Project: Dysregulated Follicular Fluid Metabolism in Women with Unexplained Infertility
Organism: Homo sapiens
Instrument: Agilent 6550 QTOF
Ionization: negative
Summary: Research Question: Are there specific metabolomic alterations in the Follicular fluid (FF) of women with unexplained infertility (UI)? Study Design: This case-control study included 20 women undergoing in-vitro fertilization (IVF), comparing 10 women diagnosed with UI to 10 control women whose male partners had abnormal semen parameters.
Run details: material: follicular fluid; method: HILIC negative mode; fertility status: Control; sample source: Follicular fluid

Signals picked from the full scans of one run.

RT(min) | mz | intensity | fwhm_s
3.12 | 250.0332 | 1.1e3 | 58
3.12 | 835.0078 | 9.0e2 | 38
3.12 | 949.0245 | 8.8e2 | 51
3.18 | 630.9509 | 1.8e3 | 31
3.18 | 516.2768 | 1.6e3 | 42
3.18 | 331.2202 | 1.4e3 | 19
3.18 | 623.3286 | 1.1e3 | 41
3.18 | 513.4026 | 1.1e3 | 53
3.28 | 648.2036 | 2.0e3 | 80
3.28 | 200.0501 | 1.9e3 | 24
3.28 | 110.0210 | 1.8e3 | 24
3.28 | 483.3025 | 1.3e3 | 76
3.28 | 136.8581 | 1.2e3 | 72
3.28 | 835.5536 | 1.1e3 | 20
3.28 | 875.0081 | 1.0e3 | 56
3.28 | 837.5723 | 9.5e2 | 26
3.28 | 783.0128 | 8.9e2 | 41
3.35 | 429.2536 | 2.0e3 | 51
3.35 | 502.2595 | 1.9e3 | 61
3.35 | 452.2679 | 1.7e3 | 61
3.35 | 152.0304 | 1.4e3 | 61
3.35 | 563.4196 | 1.1e3 | 91
3.35 | 743.0083 | 1.0e3 | 47
3.35 | 288.0609 | 1.0e3 | 77
3.35 | 451.3339 | 1.0e3 | 91
3.35 | 557.3880 | 9.8e2 | 26
3.35 | 662.1792 | 7.9e2 | 29
3.35 | 711.0103 | 7.9e2 | 51
3.44 | 483.3573 | 1.2e3 | 89
3.44 | 147.0246 | 1.1e3 | 58
3.44 | 723.0101 | 9.3e2 | 45
3.52 | 490.3508 | 2.0e3 | 86
3.52 | 255.8154 | 1.2e3 | 43
3.52 | 607.4445 | 1.1e3 | 86
3.62 | 533.3728 | 2.0e3 | 107
3.62 | 245.0058 | 2.0e3 | 105
3.62 | 276.0422 | 1.5e3 | 72
3.62 | 265.0890 | 1.4e3 | 74
3.62 | 123.8979 | 1.4e3 | 72
3.62 | 429.2885 | 1.4e3 | 21
